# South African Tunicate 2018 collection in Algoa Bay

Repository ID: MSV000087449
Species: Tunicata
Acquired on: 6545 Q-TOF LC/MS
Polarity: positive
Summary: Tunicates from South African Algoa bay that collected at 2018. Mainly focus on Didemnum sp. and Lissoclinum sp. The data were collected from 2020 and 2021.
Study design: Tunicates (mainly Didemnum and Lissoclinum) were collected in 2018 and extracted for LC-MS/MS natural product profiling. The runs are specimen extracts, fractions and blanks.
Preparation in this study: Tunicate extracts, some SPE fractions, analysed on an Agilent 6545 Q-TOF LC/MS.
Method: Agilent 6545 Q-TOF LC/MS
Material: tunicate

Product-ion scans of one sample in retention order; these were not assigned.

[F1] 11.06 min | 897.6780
strong (>30%): 71.0850 206.0084 419.3040 607.4884 897.6744
medium (5-30%): 349.1955 350.1972 531.3997 585.4883 605.2097 615.4262 629.4475 635.5076 641.8843 648.5493 658.4806 671.4874 729.5710 771.5986 773.6056
weak (<5%): 417.2289 630.4861 648.5826

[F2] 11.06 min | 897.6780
strong (>30%): 70.0732 85.0623 163.0147 232.1756 261.1100 321.1645 336.1842 349.1960 644.4854
medium (5-30%): 55.0544 79.0531 85.1029 111.1148 294.2092 361.1942 595.4694 601.4512 631.5076 656.4648 705.5826
weak (<5%): 573.3351

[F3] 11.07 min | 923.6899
strong (>30%): 923.6952
medium (5-30%): 111.1163 477.2956

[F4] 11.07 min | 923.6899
strong (>30%): 277.1766 364.9367 669.4764 841.5834 923.6960
medium (5-30%): 199.1137 203.1800 311.1245 349.1946 611.5695 642.4836 654.5807 667.4552 717.5580 768.5931 774.0132 907.6722
weak (<5%): 348.1447

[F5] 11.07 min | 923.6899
strong (>30%): 71.0864 81.0691 83.0868 97.0994 99.0819 125.0381 135.1182 149.0620 158.9103 277.1807 349.2030 350.1975 359.1887 399.2562 576.5032 585.4129 621.4752 646.4654 667.4546
medium (5-30%): 109.0998 311.1433 351.2054 403.1878 537.2270 537.6935 591.4570 619.4750 652.0905 653.4614 655.4790 668.4517 670.4767 855.1257 908.6985
weak (<5%): 331.1880 643.4520

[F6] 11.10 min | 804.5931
strong (>30%): 692.2667 804.6039
medium (5-30%): 325.3635 713.5803 789.5938
weak (<5%): 768.6088

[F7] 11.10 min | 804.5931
strong (>30%): 57.0697 184.0713
medium (5-30%): 150.0989 274.1679 296.1083 355.0777 671.2667 731.5378
weak (<5%): 184.1088

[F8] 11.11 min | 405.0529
strong (>30%): 405.0510
medium (5-30%): 220.0038

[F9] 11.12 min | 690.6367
strong (>30%): 690.6317
medium (5-30%): 247.1889
weak (<5%): 355.2421 542.4100 555.2498

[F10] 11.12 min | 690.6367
strong (>30%): 205.1221 690.6329
medium (5-30%): 203.9402 276.1913 307.2451 427.4911 645.5436

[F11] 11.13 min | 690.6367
strong (>30%): 286.1430 690.6372
medium (5-30%): 67.0529 381.1634 412.3398 413.3329 433.3033
weak (<5%): 601.4967

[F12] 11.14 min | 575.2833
strong (>30%): 575.2875
medium (5-30%): 387.2382 532.4655

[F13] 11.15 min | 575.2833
strong (>30%): 67.0544 126.1253 142.9371 195.0636
medium (5-30%): 301.1917 327.3054 428.2984 456.3346 472.3293

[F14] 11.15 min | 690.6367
strong (>30%): 690.6385
medium (5-30%): 690.5634
weak (<5%): 690.7562 691.0352

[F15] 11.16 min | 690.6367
strong (>30%): 690.6367
medium (5-30%): 379.2114
weak (<5%): 216.9271 368.1661 369.3557 429.2853 654.5452

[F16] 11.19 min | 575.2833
strong (>30%): 575.2833
weak (<5%): 252.2146

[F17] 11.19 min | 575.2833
strong (>30%): 455.3329 575.2833
medium (5-30%): 265.1069 265.2484 309.1260 455.3641 456.3351
weak (<5%): 309.0811

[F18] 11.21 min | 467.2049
strong (>30%): 89.0584 242.9527 467.2069
medium (5-30%): 85.0648 200.9581 311.0874 355.0757 355.8508 356.0818
weak (<5%): 315.1711

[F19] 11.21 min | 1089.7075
strong (>30%): 1089.7046
medium (5-30%): 363.2178 1054.7421
weak (<5%): 467.2112 785.3966

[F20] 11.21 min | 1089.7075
strong (>30%): 1089.7032
medium (5-30%): 59.0493 380.2080 657.4579
weak (<5%): 695.4623 704.4662 793.6946 865.5775 951.6937 996.8668 998.7000 1009.3917 1038.8156 1043.6838

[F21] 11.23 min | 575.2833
strong (>30%): 575.2833
medium (5-30%): 298.2724 326.2981

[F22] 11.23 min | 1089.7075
strong (>30%): 467.2029 1089.7067
medium (5-30%): 69.0700 1043.6934
weak (<5%): 536.9946 838.0788 893.9786 956.7603 1053.7426

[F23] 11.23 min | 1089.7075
strong (>30%): 1089.7036
medium (5-30%): 180.1459 289.0719 363.2109 769.5146 835.5839 1044.7054 1045.7378
weak (<5%): 589.4894 590.4687 649.4509 703.4617 704.4755 705.4811 835.4639 951.6937 952.6885 953.9846 955.7610 1013.9121 1043.7159

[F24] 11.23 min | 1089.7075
strong (>30%): 58.0375 114.0983 139.1096 333.2414 341.0497 409.2183 410.2193 618.3616 703.4713 833.4683 953.6889 998.6967 999.7032 1043.7046 1045.6927 1089.7064
medium (5-30%): 64.9778 151.1107 399.3950 449.2509 657.4734 658.4717 698.4564 704.8918 705.4758 760.2934 952.6976 954.7440 958.7822 997.7008 1015.6857 1044.6965 1057.7361
weak (<5%): 695.4547 696.4741 711.2437

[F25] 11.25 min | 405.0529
strong (>30%): 405.0502
medium (5-30%): 218.9997 286.1497 328.0081 329.0189
weak (<5%): 330.0120 362.1187

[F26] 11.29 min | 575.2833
strong (>30%): 575.2839
weak (<5%): 505.9314

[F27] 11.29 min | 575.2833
strong (>30%): 62.9812 143.9354 147.1165 237.0722 265.0995 299.2768 345.1336 363.2443 457.3378
weak (<5%): 275.1986

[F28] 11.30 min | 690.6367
strong (>30%): 690.6373
weak (<5%): 690.5076 690.5726 691.1195

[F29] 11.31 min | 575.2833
strong (>30%): 575.2855
medium (5-30%): 142.9361 357.2041
weak (<5%): 296.2532 487.2306 530.2518

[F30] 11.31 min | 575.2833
strong (>30%): 142.9369 456.3362 575.2787
medium (5-30%): 287.1549 408.2713 455.3300 495.3526
weak (<5%): 496.3399 530.4712

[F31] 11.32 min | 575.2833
strong (>30%): 575.2838
medium (5-30%): 371.1633

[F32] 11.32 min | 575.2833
strong (>30%): 455.3328 457.3371 575.2858
medium (5-30%): 83.0889 207.1721 239.0846 372.1711 409.2818 456.3306 495.3198 496.3293
weak (<5%): 530.0677

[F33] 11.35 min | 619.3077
strong (>30%): 619.3105
medium (5-30%): 57.0319 287.1513 375.2658 499.3613 502.3666 602.6140 604.5864
weak (<5%): 280.2951 547.3190

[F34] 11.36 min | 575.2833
strong (>30%): 575.2828
medium (5-30%): 455.3405
weak (<5%): 103.0752 471.3183

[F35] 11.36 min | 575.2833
strong (>30%): 299.2698 506.4883 575.2864
medium (5-30%): 81.0686 92.0581 257.0723 455.3317 495.3204
weak (<5%): 472.3359

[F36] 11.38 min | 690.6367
strong (>30%): 690.6324
medium (5-30%): 57.0708 115.0751 184.0751 435.3177 465.1766 529.4908
weak (<5%): 413.3472 581.4260 606.4587 611.4128

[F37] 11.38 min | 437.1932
strong (>30%): 437.1925
medium (5-30%): 239.1497

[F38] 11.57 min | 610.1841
strong (>30%): 221.0840 355.0692 356.0717
medium (5-30%): 73.0474 147.0659 222.0876 266.9996 281.0524 283.0501 357.0750 402.9797 415.0356 491.0551 578.1219
weak (<5%): 77.0367 103.0377 147.8403 209.0365 223.0780 268.0014 280.0776 280.9879 282.0493 282.2981 295.1035 326.9638 344.3104 357.2549 358.0898 371.1017 372.0999 401.9822 417.0373 490.0580 492.0535 577.1337

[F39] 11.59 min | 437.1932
strong (>30%): 437.1936

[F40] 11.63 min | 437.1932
strong (>30%): 437.1937
medium (5-30%): 71.0845
